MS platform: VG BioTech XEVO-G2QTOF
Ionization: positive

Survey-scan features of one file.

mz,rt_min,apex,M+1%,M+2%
125.965,13.08,4.8e2,-,-
94.966,13.08,3.5e2,-,-
262.859,13.09,7.8e2,-,-
170.471,13.09,4.6e2,-,-
154.968,13.09,7.6e2,-,-
180.991,13.09,5.4e2,-,-
138.991,13.09,3.4e2,-,-
471.794,13.09,3.4e2,-,-
90.508,13.09,5.6e2,-,-
260.873,13.09,4.2e2,-,-
301.894,13.09,3.6e2,-,-
137.964,13.09,4.3e2,-,-
186.984,13.09,3.5e2,-,-
129.954,13.09,4.6e2,-,-
107.952,13.09,3.7e2,-,-
89.940,13.10,4.5e2,-,-
263.864,13.10,4.4e2,-,-
145.957,13.10,3.6e2,-,-
131.930,13.10,4.0e2,-,-
471.799,13.10,4.0e2,-,-
256.892,13.10,3.8e2,-,-
408.783,13.10,5.0e2,22,-
145.954,13.10,3.9e2,-,-
182.963,13.10,8.4e2,-,-
88.509,13.11,3.4e2,-,-
206.433,13.11,3.4e2,-,-
131.966,13.11,4.6e2,-,-
114.962,13.11,3.7e2,-,-
127.459,13.11,3.6e2,-,-
111.970,13.12,5.1e2,-,-
186.984,13.12,3.9e2,-,-
140.995,13.12,3.5e2,-,-
178.992,13.12,3.3e2,-,-
115.965,13.13,4.1e2,-,-
126.959,13.13,3.6e2,-,-
140.964,13.13,3.5e2,-,-
127.963,13.13,3.8e2,-,-
246.867,13.13,5.6e2,-,-
206.437,13.13,4.1e2,-,-
160.967,13.13,4.2e2,-,-
170.983,13.13,4.1e2,-,-
126.956,13.14,4.6e2,-,-
149.957,13.14,7.4e2,-,-
184.960,13.14,5.0e2,19,-
114.964,13.14,4.7e2,-,-
109.023,13.14,4.2e2,-,-
89.942,13.14,3.4e2,-,-
236.935,13.14,3.3e2,-,-
206.434,13.15,3.7e2,-,-
94.966,13.15,3.7e2,-,-
260.874,13.15,3.7e2,-,-
141.985,13.15,3.6e2,-,-
111.521,13.15,3.5e2,-,-
182.963,13.15,7.6e2,-,-
131.967,13.15,5.3e2,-,-
90.508,13.15,5.3e2,-,-
89.939,13.15,4.8e2,-,-
141.983,13.15,3.7e2,-,-
259.888,13.15,4.0e2,-,-
236.941,13.16,3.8e2,-,-
206.434,13.16,3.7e2,-,-
494.810,13.16,3.4e2,-,-
263.869,13.17,4.2e2,-,-
235.871,13.17,3.5e2,-,-
180.993,13.17,4.6e2,-,-
408.786,13.18,6.2e2,-,-
126.958,13.18,4.2e2,-,-
187.960,13.18,5.8e2,-,-
276.898,13.18,5.6e2,-,-
89.941,13.18,3.5e2,-,-
112.957,13.18,5.7e2,-,-
183.992,13.18,3.6e2,-,-
112.019,13.19,6.4e2,-,-
131.969,13.19,4.2e2,-,-
90.007,13.20,3.7e2,-,-
304.893,13.20,4.4e2,-,-
471.798,13.20,3.4e2,-,-
259.892,13.20,3.6e2,-,-
137.986,13.21,5.7e2,-,-
241.885,13.21,7.8e2,-,-
88.510,13.22,3.4e2,-,-
408.786,13.22,5.1e2,-,-
107.951,13.22,4.2e2,-,-
256.893,13.22,3.8e2,-,-
155.003,13.22,3.6e2,-,-
304.888,13.22,4.1e2,-,-
182.964,13.22,8.0e2,-,-
263.865,13.22,6.0e2,-,-
114.964,13.22,3.8e2,-,-
186.982,13.22,3.6e2,-,-
158.006,13.23,4.9e2,-,-
235.874,13.23,3.6e2,-,-
275.891,13.23,5.2e2,-,-
280.874,13.23,3.4e2,-,-
137.967,13.23,3.4e2,-,-
184.987,13.24,7.4e2,-,-
263.870,13.24,4.6e2,-,-
145.956,13.24,3.9e2,-,-
259.887,13.24,3.7e2,-,-
287.890,13.24,4.0e2,-,-
158.002,13.25,3.9e2,-,-
276.894,13.25,3.7e2,-,-
171.149,13.25,3.4e2,-,-
140.996,13.25,3.3e2,-,-
262.859,13.25,6.4e2,-,-
263.865,13.25,5.3e2,-,-
453.786,13.25,4.9e2,-,-
280.869,13.25,3.8e2,-,-
408.793,13.26,4.5e2,-,-
471.798,13.26,3.7e2,-,-
235.874,13.26,3.6e2,-,-
107.951,13.27,4.5e2,-,-
199.988,13.27,4.0e2,20,-
137.964,13.27,3.7e2,-,-
408.788,13.27,5.0e2,-,-
304.898,13.28,3.6e2,-,-
275.893,13.28,4.9e2,-,-
111.523,13.28,3.3e2,-,-
275.886,13.29,4.8e2,-,-
235.870,13.29,3.8e2,-,-
453.787,13.29,4.7e2,-,-
131.971,13.29,3.6e2,-,-
276.899,13.30,4.4e2,-,-
131.932,13.30,3.7e2,-,-
199.989,13.30,4.6e2,-,-
171.995,13.31,7.4e2,-,-
262.857,13.32,4.5e2,-,-
408.789,13.32,4.5e2,-,-
275.890,13.32,3.7e2,-,-
182.960,13.32,3.7e2,-,-
199.989,13.33,4.1e2,-,-
112.019,13.33,4.5e2,-,-
154.968,13.33,5.6e2,-,-
114.964,13.33,4.2e2,-,-
161.970,13.33,3.3e2,-,-
262.860,13.35,5.2e2,-,-
241.884,13.35,6.2e2,-,-
303.885,13.35,5.8e2,-,-
112.018,13.35,4.0e2,-,-
114.970,13.36,6.4e2,-,-
280.869,13.36,3.6e2,-,-
154.991,13.37,5.5e2,15,-
145.955,13.37,5.6e2,-,-
158.005,13.37,4.6e2,-,-
126.970,13.37,3.6e2,-,-
182.963,13.38,7.1e2,-,-
98.513,13.38,4.5e2,-,-
275.888,13.38,3.4e2,-,-
154.966,13.39,3.8e2,-,-
262.862,13.39,3.3e2,-,-
89.941,13.39,4.4e2,-,-
187.960,13.39,4.8e2,-,-
89.503,13.40,3.7e2,-,-
169.981,13.40,4.0e2,-,-
98.511,13.40,3.9e2,-,-
241.884,13.41,4.7e2,-,-
408.789,13.41,4.0e2,-,-
145.957,13.41,4.2e2,-,-
187.964,13.41,4.1e2,-,-
263.867,13.41,4.3e2,-,-
453.789,13.41,3.7e2,-,-
184.962,13.42,3.4e2,-,-
275.893,13.43,3.7e2,-,-
169.978,13.43,5.2e2,-,-
303.890,13.43,3.8e2,-,-
182.963,13.44,5.4e2,-,-
145.954,13.44,4.0e2,-,-
263.864,13.44,4.3e2,-,-
184.984,13.44,5.7e2,-,-
258.881,13.44,4.6e2,-,-
235.869,13.45,3.8e2,-,-
258.887,13.45,6.6e2,-,-
159.961,13.45,4.3e2,-,-
182.960,13.46,3.6e2,-,-
161.966,13.46,3.5e2,-,-
184.986,13.46,6.0e2,-,-
114.972,13.46,5.3e2,-,-
186.981,13.47,4.1e2,-,-
112.957,13.47,3.4e2,-,-
154.968,13.47,3.9e2,-,-
140.995,13.47,4.0e2,-,-
187.964,13.48,4.1e2,-,-
263.868,13.48,3.8e2,-,-
280.868,13.48,3.4e2,-,-
114.969,13.48,3.9e2,-,-
161.971,13.48,3.5e2,-,-
136.951,13.48,3.4e2,-,-
182.961,13.49,5.1e2,-,-
161.972,13.52,4.7e2,-,-
235.869,13.52,4.1e2,-,-
154.967,13.52,4.1e2,-,-
145.954,13.53,5.0e2,-,-
187.958,13.54,4.3e2,-,-
114.970,13.54,3.3e2,-,-
156.963,13.54,5.1e2,-,-
89.940,13.55,4.3e2,-,-
184.964,13.55,4.6e2,-,-
136.954,13.56,4.8e2,-,-
145.956,13.56,5.6e2,-,-
161.969,13.56,4.2e2,-,-
